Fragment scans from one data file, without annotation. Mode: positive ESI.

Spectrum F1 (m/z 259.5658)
57.071:6.8
102.128:18.2
175.040:28.3
180.017:60.2
203.035:100.0
204.038:5.6
245.046:34.1
257.050:5.7

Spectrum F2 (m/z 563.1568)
295.062:50.7
313.073:100.0
323.058:22.4
337.073:24.8
341.069:45.6
355.086:23.8
365.069:18.7
383.077:41.1
423.071:28.5
467.099:56.5

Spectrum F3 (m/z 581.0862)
295.062:30.0
313.073:59.1
337.073:14.6
341.069:27.0
383.077:25.2
401.088:70.9
423.071:16.8
427.103:24.4
445.116:100.0
467.099:33.4

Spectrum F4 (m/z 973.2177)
295.062:30.0
313.073:59.1
337.073:14.6
341.069:27.0
383.077:25.2
401.088:70.9
423.071:16.8
427.103:24.4
445.116:100.0
467.099:33.4

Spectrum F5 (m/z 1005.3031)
57.071:3.6
84.960:100.0
89.060:5.5
102.128:5.6
133.087:1.1
180.017:18.7
184.074:9.8
271.060:6.7
335.029:7.1
340.082:3.2

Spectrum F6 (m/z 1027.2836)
203.035:12.6
295.062:50.7
313.073:100.0
323.058:22.4
337.073:24.8
341.069:45.6
355.086:23.8
365.069:14.5
423.071:28.5
467.099:56.5

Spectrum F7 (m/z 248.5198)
57.071:13.5
102.128:20.7
175.039:32.0
180.017:69.7
199.074:3.9
203.035:100.0
204.039:5.1
245.046:34.3

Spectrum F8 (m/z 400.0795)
84.960:100.0
184.074:9.8

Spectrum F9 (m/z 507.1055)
57.071:24.0
89.060:45.4
98.964:1.1
102.128:33.0
115.075:3.4
166.018:5.9
180.018:100.0
185.079:1.3
335.029:41.0

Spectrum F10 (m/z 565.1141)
115.076:3.2
167.011:1.0
180.017:100.0
180.518:4.2

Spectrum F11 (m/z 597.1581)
180.018:8.3
295.062:51.3
313.073:100.0
323.057:18.0
337.073:20.5
339.087:7.0
341.069:45.5
355.086:21.8
423.071:30.2
467.099:46.7

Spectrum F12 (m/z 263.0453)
57.071:15.4
89.061:48.9
97.970:4.4
157.014:2.9
175.039:26.4
180.018:79.1
203.035:100.0
245.046:37.6

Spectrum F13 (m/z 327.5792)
89.061:100.0
115.077:3.6
180.516:6.2

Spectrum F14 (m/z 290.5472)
84.960:100.0
89.061:8.2
102.128:4.5
180.018:11.8
184.074:10.5
245.045:5.7

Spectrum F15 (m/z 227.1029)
57.070:1.1
84.960:100.0
89.060:5.1
102.128:4.4
133.087:1.1
180.017:8.6
184.074:9.7
203.035:8.4

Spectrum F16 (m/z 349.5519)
84.960:100.0
180.018:7.3
184.074:9.2
203.035:6.9
295.062:35.2
313.073:63.2
319.063:6.1
321.078:5.5
323.058:11.6
341.069:29.6

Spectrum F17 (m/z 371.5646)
84.960:100.0
180.018:7.3
203.035:6.9
295.062:35.2
313.073:63.2
323.058:13.9
337.073:14.6
341.069:29.6
355.086:16.3
365.069:8.5

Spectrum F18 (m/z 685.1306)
84.960:100.0
180.018:7.3
184.074:9.2
295.062:35.2
313.073:63.2
323.058:13.9
337.073:14.6
341.069:29.6
355.086:14.8
423.071:27.4

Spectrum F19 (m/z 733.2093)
84.960:100.0
295.062:46.2
313.073:83.8
341.070:39.8
355.085:22.4
383.077:23.0
401.088:49.1
423.071:34.6
445.116:48.1
467.099:39.6

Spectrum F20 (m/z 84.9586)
57.070:1.7
84.960:100.0

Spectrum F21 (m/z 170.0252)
84.960:100.0
89.060:4.9

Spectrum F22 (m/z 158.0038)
58.066:2.9
102.128:100.0
133.086:30.2

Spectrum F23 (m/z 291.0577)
84.960:100.0
102.128:4.9
133.086:1.5

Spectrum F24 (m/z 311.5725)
57.071:1.8
84.960:100.0
89.061:3.7
102.128:4.9
133.086:1.5
184.074:9.1

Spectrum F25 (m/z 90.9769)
90.977:100.0

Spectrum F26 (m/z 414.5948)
84.960:100.0
89.060:4.7
102.128:4.4
184.074:9.7
295.062:7.3
313.073:16.0
337.074:3.3
341.069:7.2
355.086:3.8
401.088:4.6

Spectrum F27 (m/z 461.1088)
84.960:100.0
102.128:4.9
133.086:1.5

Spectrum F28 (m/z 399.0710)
89.061:81.1
283.266:8.0
295.065:22.3
296.057:1.1
313.073:100.0
323.057:2.4
337.077:2.1
341.071:32.6
355.087:4.6
383.087:1.1

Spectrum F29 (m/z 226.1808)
57.071:59.7
86.098:3.9
89.060:100.0

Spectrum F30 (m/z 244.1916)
57.071:53.8
86.097:4.3
89.060:100.0

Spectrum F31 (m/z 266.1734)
57.071:1.9
84.961:100.0
89.060:4.0

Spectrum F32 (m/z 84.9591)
57.071:2.2
84.960:100.0

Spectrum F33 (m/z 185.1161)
57.071:31.8
89.060:100.0
102.129:85.5

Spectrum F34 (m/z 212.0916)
57.071:1.6
84.960:100.0
89.060:5.0
102.129:4.3
184.074:12.8

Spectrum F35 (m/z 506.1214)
57.071:1.6
84.960:100.0
89.061:3.9
102.128:4.6

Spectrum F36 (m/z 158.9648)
90.977:100.0
106.951:10.8
122.925:1.5
158.965:32.3

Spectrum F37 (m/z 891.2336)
57.071:1.6
84.960:100.0

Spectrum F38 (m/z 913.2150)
57.071:1.6
84.960:100.0
102.128:4.6

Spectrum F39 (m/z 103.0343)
84.960:100.0

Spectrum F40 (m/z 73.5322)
57.071:100.0

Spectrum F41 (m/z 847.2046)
57.071:1.6
84.960:100.0
89.060:3.8
102.128:4.8
184.074:13.8

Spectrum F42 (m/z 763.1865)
57.071:1.5
84.960:100.0

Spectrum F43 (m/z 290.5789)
57.071:1.2
84.960:100.0
133.087:1.3

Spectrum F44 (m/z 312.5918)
84.960:100.0
133.087:1.3

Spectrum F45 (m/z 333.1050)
84.960:100.0
102.128:3.9
133.087:1.3

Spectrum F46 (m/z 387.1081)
84.960:100.0

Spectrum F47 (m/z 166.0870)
84.960:100.0
133.088:1.0

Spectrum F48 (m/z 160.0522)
84.961:100.0

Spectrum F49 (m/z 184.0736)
84.961:100.0
102.128:4.8

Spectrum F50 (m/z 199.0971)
84.961:100.0
102.128:4.8

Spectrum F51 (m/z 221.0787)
84.961:100.0
102.128:4.8

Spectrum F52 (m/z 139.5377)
84.961:100.0
89.060:3.5
102.128:5.5

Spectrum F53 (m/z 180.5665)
84.961:100.0
102.128:5.5

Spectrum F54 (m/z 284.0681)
84.960:100.0
89.061:3.6
102.128:4.3

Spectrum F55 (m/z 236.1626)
84.960:100.0
89.061:3.0
102.128:4.2

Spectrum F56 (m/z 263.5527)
84.960:100.0
89.061:3.0
102.128:4.2
184.075:20.0

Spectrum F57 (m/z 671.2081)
84.960:100.0
89.061:3.8
102.128:4.5
184.074:22.1

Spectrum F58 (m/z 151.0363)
57.071:8.2
69.070:45.9
86.098:1.9
89.060:25.8
97.065:28.8
115.076:100.0
133.087:6.3

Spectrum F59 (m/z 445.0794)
57.071:6.9
69.070:45.9
89.060:25.8
97.065:28.8
115.076:100.0
297.077:82.5
307.063:66.1
321.078:55.1
325.075:52.8
367.086:16.3

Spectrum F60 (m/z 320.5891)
69.071:50.0
97.065:44.2
115.076:100.0
297.077:98.7
298.081:3.7
307.063:78.4
308.066:5.1

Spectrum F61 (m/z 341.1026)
69.071:50.0
97.065:44.2
115.076:100.0
297.077:98.7
298.081:3.7
307.063:78.4
308.066:5.1
321.078:74.4
322.079:5.2
325.074:62.7

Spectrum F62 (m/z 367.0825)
69.071:6.1
84.961:100.0
97.065:6.9
102.128:4.1
115.076:14.1
184.074:24.9
297.078:13.6
307.062:11.0
321.078:10.9
325.075:9.3

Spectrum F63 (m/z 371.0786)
69.071:8.0
84.961:100.0
97.065:7.1
102.128:4.5
115.076:16.0
184.074:24.0
297.077:15.8
307.063:12.5
321.078:11.9
325.074:10.0

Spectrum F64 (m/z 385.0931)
69.071:8.0
84.961:100.0
89.061:4.1
97.065:7.1
115.076:16.0
184.074:24.0
297.077:15.8
307.063:12.5
321.078:11.9
325.074:10.0

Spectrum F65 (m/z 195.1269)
57.071:2.7
70.066:10.7
84.045:3.1
84.960:100.0
89.060:5.2
102.129:2.1
129.103:3.2
133.087:1.8
155.902:15.5

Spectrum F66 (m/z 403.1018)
69.071:8.0
84.961:100.0
97.065:7.1
102.128:4.5
115.076:16.0
184.074:24.0
297.077:15.8
307.063:12.5
321.078:11.9
325.074:10.0

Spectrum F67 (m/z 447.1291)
69.071:50.0
97.065:44.2
115.076:100.0
297.077:98.7
307.063:78.4
308.066:5.1
321.078:74.4
322.079:5.2
325.074:62.7
367.085:22.1

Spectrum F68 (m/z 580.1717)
69.071:8.0
84.961:100.0
89.061:4.1
97.065:7.1
115.076:16.0
297.077:15.8
307.063:12.5
321.078:11.9
325.074:10.0
367.085:3.5

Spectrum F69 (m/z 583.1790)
69.071:8.0
84.961:100.0
89.061:4.1
97.065:7.1
115.076:16.0
297.077:15.8
307.063:12.5
321.078:11.9
325.074:10.0
367.085:3.5

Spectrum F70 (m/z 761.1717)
69.071:8.0
84.961:100.0
89.061:4.1
97.065:7.1
115.076:16.0
297.077:15.8
307.063:12.5
321.078:11.9
325.074:10.0
367.085:3.5

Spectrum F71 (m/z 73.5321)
57.070:21.1
69.070:100.0

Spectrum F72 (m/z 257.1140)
84.960:100.0
89.060:3.4

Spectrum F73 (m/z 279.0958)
84.960:100.0
89.060:3.4

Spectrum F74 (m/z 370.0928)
84.960:100.0
102.128:4.9

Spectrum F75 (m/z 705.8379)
90.977:100.0
106.951:11.3
122.925:1.8
158.965:28.1
174.939:2.3
216.925:12.9
219.084:1.1
226.953:46.0
242.927:7.0

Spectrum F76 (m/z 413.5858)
57.071:1.4
84.960:100.0
89.061:4.6
102.129:4.3
133.087:1.1
184.074:30.2
185.078:1.2
198.077:1.6

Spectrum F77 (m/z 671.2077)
57.071:1.4
84.960:100.0
89.061:4.6
102.129:4.3
133.087:1.1
184.074:30.2
185.078:1.2
198.077:1.6

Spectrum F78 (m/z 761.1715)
84.960:100.0
102.129:5.0

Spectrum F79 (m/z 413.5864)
84.960:100.0
89.060:3.1
102.129:5.5
184.074:38.4
185.077:1.3

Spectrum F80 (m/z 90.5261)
84.960:100.0

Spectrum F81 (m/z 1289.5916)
84.960:100.0
89.060:4.4
102.129:5.2

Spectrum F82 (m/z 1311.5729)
57.071:1.0
84.960:100.0
89.060:4.4
102.129:5.2
184.074:39.3
185.077:1.2

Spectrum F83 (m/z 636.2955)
84.960:100.0
89.060:4.4

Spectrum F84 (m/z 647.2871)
84.960:100.0
89.060:4.4
102.129:5.2
184.074:39.3
185.077:1.2

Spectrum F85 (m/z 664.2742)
84.960:100.0
89.060:4.4

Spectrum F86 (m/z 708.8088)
96.923:62.0
106.951:87.7
120.004:5.9
122.925:14.0
150.015:9.1
216.925:100.0
218.922:22.8
219.084:8.6
232.898:26.1
352.901:6.8

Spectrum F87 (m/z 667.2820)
84.960:100.0
89.060:4.4
102.129:5.2
185.077:1.2

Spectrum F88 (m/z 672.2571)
84.960:100.0
89.060:4.4
102.129:5.2
184.074:39.3
185.077:1.2

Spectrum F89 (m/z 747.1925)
84.960:100.0
89.060:4.4
102.129:5.2
184.074:39.3
185.077:1.2

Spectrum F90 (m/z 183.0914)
57.071:1.3
84.960:100.0
89.060:3.9

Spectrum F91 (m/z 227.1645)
57.071:1.3
84.960:100.0
89.060:3.9
102.128:4.5
184.074:40.0
185.078:1.3

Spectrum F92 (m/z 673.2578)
57.071:1.3
84.960:100.0
89.060:3.9
102.128:4.5
184.074:40.0
185.078:1.3

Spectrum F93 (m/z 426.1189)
84.960:100.0
89.060:3.4

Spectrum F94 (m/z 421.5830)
69.071:29.8
84.960:72.0
97.065:29.5
115.076:100.0
184.075:34.1
295.062:47.6
313.073:84.7
341.070:38.9
355.086:27.4
401.089:60.1

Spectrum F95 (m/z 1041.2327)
69.071:26.1
97.065:28.9
115.076:100.0
295.062:45.0
313.073:82.1
341.069:39.8
383.077:27.9
401.089:64.2
445.116:86.4
581.168:43.9

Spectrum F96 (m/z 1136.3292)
69.071:26.1
97.065:28.9
115.076:100.0
295.062:45.0
313.073:82.1
341.069:39.8
383.077:27.9
401.089:64.2
445.116:86.4
581.168:43.9

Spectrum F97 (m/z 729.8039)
90.977:100.0
106.951:11.3
122.925:1.8
158.965:28.1
174.939:2.3
216.925:12.9
218.922:2.9
226.953:46.0
232.898:3.4
242.927:7.0

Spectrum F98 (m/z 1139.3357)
69.071:26.1
97.065:28.9
115.076:100.0
295.062:45.0
313.073:82.1
341.069:39.8
383.077:27.9
401.089:64.2
445.116:86.4
581.168:43.9

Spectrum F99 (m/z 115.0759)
69.071:26.1
97.065:28.9
115.076:100.0

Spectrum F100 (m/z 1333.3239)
69.071:26.1
97.065:28.9
115.076:100.0
295.062:45.0
313.073:82.1
341.069:39.8
383.077:27.9
401.089:64.2
445.116:86.4
581.168:43.9
